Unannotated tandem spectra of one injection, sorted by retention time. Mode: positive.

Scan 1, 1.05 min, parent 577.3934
- 96.899	5
- 240.982	82
- 244.957	5
- 249.028	5
- 254.961	100
- 254.998	66
- 256.977	43
- 257.012	12
- 258.993	19
- 268.977	52
- 270.992	27
- 272.972	21
- 273.003	6
- 274.987	44
- 289.003	15
- 325.076	76
- 327.091	17
- 339.054	10
- 339.090	37
- 341.107	9
- 355.086	6
- 409.169	60
- 411.184	14
- 423.185	27
- 425.204	8
- 493.262	31
- 495.280	17
- 509.295	10

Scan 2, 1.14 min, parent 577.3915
- 238.967	8
- 240.982	64
- 254.961	100
- 254.998	55
- 256.976	32
- 257.015	8
- 258.992	13
- 268.977	47
- 270.992	23
- 272.972	26
- 274.988	33
- 289.003	10
- 325.075	69
- 327.090	15
- 339.055	9
- 339.092	26
- 341.069	8
- 341.106	7
- 343.086	7
- 409.168	45
- 411.184	13
- 423.184	17
- 425.201	8
- 493.264	23
- 495.277	17
- 509.291	6
- 511.278	6
- 524.239	6

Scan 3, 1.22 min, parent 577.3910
- 238.967	7
- 240.982	65
- 254.962	100
- 254.999	57
- 256.977	40
- 257.015	10
- 258.994	19
- 268.976	44
- 270.994	19
- 272.973	23
- 273.005	5
- 274.987	31
- 289.003	7
- 325.075	75
- 327.093	14
- 339.055	10
- 339.092	29
- 341.069	11
- 341.108	9
- 343.089	7
- 359.084	7
- 409.168	52
- 411.186	19
- 423.186	17
- 425.206	7
- 493.258	24
- 493.371	6
- 495.278	22

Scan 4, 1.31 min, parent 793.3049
- 107.049	9
- 157.046	10
- 391.155	100
- 425.139	21

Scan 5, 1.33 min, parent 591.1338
- 107.048	93
- 148.952	8
- 166.962	5
- 178.978	8
- 196.989	5
- 206.957	29
- 234.988	45
- 252.998	4
- 264.998	11
- 275.020	4
- 292.994	100
- 295.023	5
- 323.015	9
- 351.035	9

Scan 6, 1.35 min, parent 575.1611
- 107.048	65
- 132.980	5
- 150.990	13
- 170.995	7
- 174.990	8
- 189.006	6
- 190.985	12
- 193.001	26
- 201.005	6
- 208.996	45
- 217.000	5
- 219.016	33
- 227.006	5
- 237.027	26
- 239.021	7
- 249.026	10
- 267.037	6
- 277.021	52
- 295.032	73
- 318.048	5
- 383.063	100
- 395.100	5
- 411.079	5
- 441.104	23
- 517.118	5

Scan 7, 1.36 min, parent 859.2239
- 107.048	40
- 178.978	10
- 206.957	11
- 234.988	42
- 264.997	5
- 275.019	5
- 278.993	4
- 292.993	100
- 295.025	7
- 323.017	31
- 351.035	19
- 353.029	8
- 399.035	22
- 457.076	23

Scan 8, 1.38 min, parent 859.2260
- 107.048	40
- 178.978	8
- 196.988	4
- 206.957	11
- 234.988	40
- 236.983	5
- 264.998	7
- 275.020	4
- 292.994	100
- 295.025	7
- 323.018	34
- 351.035	23
- 353.031	7
- 379.029	4
- 399.035	23
- 457.077	25

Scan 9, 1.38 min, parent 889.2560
- 107.048	30
- 170.996	5
- 174.991	4
- 193.001	13
- 219.016	24
- 237.027	20
- 239.021	6
- 277.021	35
- 295.032	47
- 307.048	4
- 325.057	4
- 383.063	100
- 441.106	15
- 459.078	12
- 487.110	14

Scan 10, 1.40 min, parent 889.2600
- 107.048	29
- 174.990	5
- 193.001	14
- 219.016	24
- 237.027	17
- 239.021	4
- 277.021	35
- 295.032	42
- 383.062	100
- 441.107	14
- 459.078	9
- 487.109	14

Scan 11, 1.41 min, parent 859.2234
- 107.048	43
- 178.978	9
- 206.957	12
- 234.988	41
- 236.983	5
- 264.998	7
- 275.020	5
- 292.993	100
- 295.025	9
- 323.017	34
- 351.035	24
- 353.029	8
- 379.029	5
- 399.034	21
- 457.076	23

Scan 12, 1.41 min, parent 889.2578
- 107.048	25
- 170.996	5
- 174.990	5
- 193.001	15
- 219.016	27
- 237.026	14
- 239.022	6
- 277.021	37
- 295.032	44
- 381.068	4
- 383.063	100
- 441.106	16
- 459.079	11
- 487.109	15

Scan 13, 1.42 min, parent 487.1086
- 84.959	8
- 98.975	5
- 107.048	100
- 116.985	5
- 143.001	5
- 150.991	5
- 160.975	5
- 161.011	4
- 170.995	9
- 174.990	8
- 178.985	5
- 181.016	5
- 189.005	6
- 193.001	26
- 201.005	7
- 205.001	4
- 217.000	5
- 219.016	52
- 237.027	38
- 239.022	7
- 247.010	8
- 265.022	4
- 277.021	48
- 295.032	59
- 318.046	5
- 383.063	64
- 395.098	4
- 441.105	11

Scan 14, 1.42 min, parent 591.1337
- 107.048	95
- 148.952	9
- 166.963	5
- 178.978	7
- 206.957	29
- 234.988	47
- 264.998	12
- 275.020	5
- 292.993	100
- 295.024	5
- 323.014	9
- 351.036	11

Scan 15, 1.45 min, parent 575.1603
- 107.048	57
- 132.980	5
- 150.990	12
- 170.995	7
- 174.990	6
- 189.006	5
- 190.985	10
- 193.001	22
- 201.005	5
- 208.995	44
- 217.000	5
- 219.016	32
- 227.006	4
- 237.026	25
- 239.021	7
- 249.026	9
- 267.037	8
- 277.021	51
- 295.032	65
- 383.062	100
- 395.099	5
- 411.078	4
- 441.104	23
- 517.118	4

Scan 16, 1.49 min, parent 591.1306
- 107.048	99
- 148.952	8
- 166.963	5
- 178.978	8
- 206.957	30
- 234.988	47
- 264.998	15
- 275.020	6
- 292.993	100
- 295.024	6
- 323.019	9
- 350.998	4
- 351.036	10

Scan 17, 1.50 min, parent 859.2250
- 101.099	5
- 107.048	42
- 138.905	5
- 178.978	9
- 206.957	16
- 207.020	5
- 234.989	36
- 252.996	5
- 264.999	5
- 292.993	100
- 295.023	8
- 323.018	28
- 351.035	19
- 399.036	22
- 457.075	27

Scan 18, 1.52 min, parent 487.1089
- 84.959	7
- 98.975	4
- 107.048	100
- 116.985	4
- 150.991	5
- 158.996	5
- 160.975	4
- 161.011	5
- 170.995	9
- 174.990	8
- 178.985	7
- 189.006	7
- 193.001	26
- 201.005	7
- 216.999	5
- 219.016	56
- 237.027	39
- 239.021	10
- 247.010	5
- 259.011	5
- 277.021	54
- 295.032	63
- 307.046	5
- 318.048	6
- 325.058	4
- 383.063	70
- 395.098	5
- 441.106	12

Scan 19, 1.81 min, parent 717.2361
- 107.048	63
- 129.030	6
- 171.062	73
- 185.041	16
- 301.071	11
- 309.092	14
- 333.114	8
- 439.155	100

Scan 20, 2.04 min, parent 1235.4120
- 107.048	36
- 245.062	73
- 361.108	100
- 629.201	98

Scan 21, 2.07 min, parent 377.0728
- 84.959	6
- 98.975	41
- 112.990	30
- 116.985	31
- 131.001	40
- 134.995	18
- 144.980	8
- 149.011	25
- 158.995	37
- 162.990	9
- 171.032	7
- 173.011	100
- 177.006	42
- 187.026	4
- 189.042	7
- 191.021	67
- 197.010	4
- 201.006	45
- 214.037	6
- 215.021	15
- 219.016	27
- 233.032	25
- 243.086	51
- 247.048	9
- 257.031	34
- 275.042	35
- 317.052	7

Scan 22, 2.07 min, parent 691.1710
- 98.974	17
- 107.048	65
- 112.990	10
- 116.985	16
- 131.001	14
- 158.996	34
- 173.011	100
- 177.006	30
- 191.021	61
- 201.006	75
- 215.021	15
- 219.016	52
- 233.032	57
- 247.049	13
- 257.032	73
- 261.026	35
- 265.037	12
- 275.042	75
- 317.052	84
- 331.067	11
- 335.063	12
- 349.078	16
- 377.073	76
- 391.091	10
- 395.084	46
- 419.084	10
- 483.117	20
- 525.124	25

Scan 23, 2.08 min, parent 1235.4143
- 107.048	28
- 245.062	70
- 361.108	100
- 629.201	98

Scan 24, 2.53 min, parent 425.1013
- 107.048	46
- 157.046	29
- 163.109	5
- 166.048	5
- 281.065	6
- 309.094	6
- 363.104	76
- 381.116	24
- 406.359	5
- 425.101	100

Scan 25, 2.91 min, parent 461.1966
- 245.094	4
- 263.105	14
- 317.082	80
- 461.196	100

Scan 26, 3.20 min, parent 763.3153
- 98.975	5
- 146.995	4
- 197.048	5
- 213.043	6
- 215.058	14
- 219.016	31
- 233.068	5
- 237.027	31
- 239.058	6
- 241.073	4
- 341.089	13
- 367.102	5
- 389.161	6
- 459.201	8
- 471.204	4
- 472.137	4
- 479.206	5
- 497.221	8
- 515.229	7
- 519.235	5
- 537.251	17
- 555.260	22
- 573.262	4
- 699.304	6
- 717.309	90
- 763.314	100

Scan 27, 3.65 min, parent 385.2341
- 95.085	22
- 97.065	18
- 99.080	20
- 105.070	19
- 107.085	18
- 135.080	38
- 137.096	22
- 145.100	31
- 147.116	51
- 157.100	18
- 159.116	27
- 161.131	17
- 171.116	23
- 175.112	19
- 187.111	20
- 189.126	40
- 197.132	19
- 201.126	17
- 209.132	21
- 223.147	32
- 249.164	27
- 291.173	24
- 307.202	37
- 325.215	69
- 341.209	17
- 343.226	32
- 367.225	71
- 385.238	100

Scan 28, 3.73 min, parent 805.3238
- 98.975	13
- 213.042	17
- 215.058	20
- 219.016	51
- 237.027	100
- 241.073	9
- 339.076	7
- 341.089	20
- 359.099	11
- 367.103	11
- 379.102	7
- 385.116	10
- 399.183	9
- 401.159	9
- 415.176	12
- 417.194	8
- 433.187	16
- 441.192	19
- 459.202	11
- 511.230	8
- 519.237	10
- 537.247	17
- 555.264	9
- 699.300	28
- 717.310	81
- 740.326	7
- 745.306	94
- 759.322	94

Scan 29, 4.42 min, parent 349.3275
- 91.054	20
- 92.057	8
- 172.013	1
- 204.072	1
- 241.270	4
- 256.262	9
- 257.265	13
- 349.328	100

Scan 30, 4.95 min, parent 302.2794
- 81.071	6
- 83.086	4
- 84.082	83
- 91.055	6
- 95.086	9
- 97.102	4
- 210.220	100
- 211.228	20
- 254.282	10
- 266.282	5
- 284.293	49
- 302.280	95

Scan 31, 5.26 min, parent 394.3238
- 91.054	15
- 95.085	1
- 227.199	2
- 266.282	10
- 302.259	1
- 358.345	29
- 394.325	100

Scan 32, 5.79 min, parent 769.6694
- 197.010	15
- 198.990	13
- 213.005	34
- 214.985	41
- 229.000	98
- 230.980	8
- 232.995	23
- 247.010	32
- 248.990	12
- 252.016	4
- 267.089	5
- 333.202	11
- 435.274	6
- 769.668	100

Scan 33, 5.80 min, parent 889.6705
- 75.026	18
- 77.041	21
- 79.021	9
- 83.085	15
- 85.101	5
- 91.057	89
- 93.036	51
- 95.015	10
- 103.057	5
- 105.072	30
- 114.073	11
- 117.073	10
- 119.088	9
- 131.088	7
- 133.104	23
- 147.119	100
- 161.135	9
- 170.135	19
- 175.150	5
- 217.197	26
- 231.212	16
- 240.214	5
- 254.961	9
- 258.957	5
- 315.306	18
- 385.387	7
- 803.567	6
- 873.644	8

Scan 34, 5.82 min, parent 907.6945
- 91.057	8
- 147.119	7
- 171.013	20
- 197.010	13
- 198.989	6
- 213.005	23
- 214.985	32
- 229.000	100
- 232.994	15
- 239.112	8
- 240.982	11
- 247.011	26
- 248.990	8
- 254.962	13
- 254.998	10
- 267.089	14
- 272.971	6
- 281.104	13
- 283.082	6
- 297.100	8
- 307.210	12
- 325.075	6
- 409.170	9
- 433.296	62
- 475.397	11
- 493.264	8
- 601.482	87
- 747.564	9

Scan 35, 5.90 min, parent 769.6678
- 197.010	15
- 198.990	8
- 213.005	31
- 214.984	36
- 229.000	87
- 230.979	9
- 231.016	4
- 232.995	25
- 247.010	36
- 248.991	12
- 252.017	4
- 299.079	4
- 449.292	4
- 650.690	4
- 769.669	100

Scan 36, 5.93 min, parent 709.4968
- 198.174	2
- 198.824	2
- 213.267	2
- 223.995	3
- 339.327	3
- 372.284	3
- 375.249	39
- 431.273	13
- 532.309	3
- 620.026	3
- 709.497	100

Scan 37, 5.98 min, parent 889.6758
- 75.026	17
- 77.005	5
- 77.042	22
- 79.021	15
- 83.085	12
- 91.057	74
- 91.863	5
- 93.036	56
- 95.016	13
- 100.057	7
- 105.072	34
- 114.073	7
- 117.073	13
- 119.088	8
- 129.109	12
- 133.103	20
- 147.119	100
- 161.136	9
- 165.130	10
- 170.136	19
- 217.196	21
- 231.213	13
- 244.942	5
- 258.958	6
- 315.306	11
- 385.386	10
- 767.237	6
- 873.644	6

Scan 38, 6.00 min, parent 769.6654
- 197.011	14
- 198.990	11
- 213.005	33
- 214.984	42
- 229.000	100
- 230.981	6
- 232.995	24
- 247.011	35
- 248.990	8
- 252.016	4
- 671.370	5
- 769.670	83

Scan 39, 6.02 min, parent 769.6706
- 197.010	16
- 198.990	12
- 213.005	32
- 214.985	38
- 217.000	5
- 229.000	100
- 230.979	9
- 232.995	20
- 240.845	4
- 243.247	4
- 247.010	43
- 248.990	10
- 267.088	7
- 281.103	5
- 769.669	90

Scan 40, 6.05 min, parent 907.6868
- 164.918	6
- 171.012	26
- 197.010	19
- 198.991	8
- 213.005	27
- 214.983	30
- 229.000	100
- 230.979	12
- 231.014	8
- 232.995	17
- 240.982	17
- 247.011	22
- 248.991	7
- 254.962	18
- 254.997	8
- 256.977	9
- 267.088	15
- 281.104	12
- 283.082	12
- 283.776	7
- 299.076	9
- 307.208	13
- 325.077	13
- 433.295	53
- 475.397	15
- 527.612	7
- 601.482	85
- 747.557	10

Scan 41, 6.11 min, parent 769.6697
- 197.010	19
- 198.989	12
- 213.005	29
- 214.984	39
- 229.000	100
- 230.980	7
- 232.995	23
- 247.011	33
- 248.990	14
- 252.016	6
- 267.088	4
- 283.083	4
- 435.280	5
- 769.669	97

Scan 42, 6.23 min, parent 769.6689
- 197.010	16
- 198.990	9
- 213.005	29
- 214.984	44
- 229.000	100
- 230.980	7
- 232.994	22
- 247.010	30
- 248.990	9
- 267.088	6
- 435.272	4
- 769.668	84

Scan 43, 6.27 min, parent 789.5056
- 137.162	2
- 269.264	2
- 291.682	2
- 355.049	2
- 489.282	3
- 511.285	11
- 533.270	14
- 613.478	5
- 666.570	2
- 743.943	2
- 789.505	100

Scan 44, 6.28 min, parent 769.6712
- 197.010	18
- 198.990	15
- 213.005	36
- 214.984	48
- 229.000	100
- 230.980	7
- 232.995	23
- 247.010	37
- 248.990	13
- 252.016	6
- 267.090	4
- 297.100	4
- 435.275	4
- 769.669	97

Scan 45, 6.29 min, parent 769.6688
- 197.011	20
- 198.990	6
- 213.005	38
- 214.984	44
- 217.000	5
- 229.000	100
- 230.979	7
- 232.995	23
- 247.010	35
- 248.990	10
- 267.088	5
- 281.103	4
- 435.278	4
- 769.669	93

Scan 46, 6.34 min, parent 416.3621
- 150.067	28
- 151.074	98
- 152.082	10
- 164.082	5
- 191.105	32
- 416.362	100

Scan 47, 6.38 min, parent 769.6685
- 197.011	18
- 198.990	12
- 213.005	28
- 214.984	45
- 229.000	100
- 230.979	8
- 232.995	30
- 247.011	27
- 248.990	8
- 252.015	4
- 281.103	6
- 297.101	4
- 435.273	4
- 769.669	85

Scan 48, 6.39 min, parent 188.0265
- 105.953	8
- 121.965	10
- 123.963	100
- 146.979	35
- 146.997	20
- 165.007	57
- 175.003	5
- 188.023	9

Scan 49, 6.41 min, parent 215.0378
- 173.081	4
- 174.089	10
- 192.018	100

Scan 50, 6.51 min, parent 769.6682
- 197.010	16
- 198.989	14
- 213.005	27
- 214.984	46
- 229.000	100
- 230.979	8
- 231.015	5
- 232.994	26
- 247.010	38
- 248.991	11
- 435.272	4
- 769.668	95

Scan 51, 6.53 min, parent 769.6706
- 197.010	18
- 198.990	13
- 213.005	31
- 214.984	46
- 229.000	100
- 230.979	12
- 232.995	24
- 247.011	35
- 248.990	13
- 252.017	8
- 267.089	5
- 281.104	7
- 297.099	4
- 769.668	88

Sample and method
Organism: Cucumis melo
MS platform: Q Exactive
Preparation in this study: Radicles extracted with methanol; C18 UHPLC (Kinetex 50x2 mm) with water/acetonitrile + 0.1% formic acid gradient; Q-Exactive positive-mode data-dependent MS/MS.
Material: seed radicle
Treatment: water control
Study: Bacterized roots 3 (missing samples)
Tags: roots, non-targeted metabolomics, roote-microbe-interaction
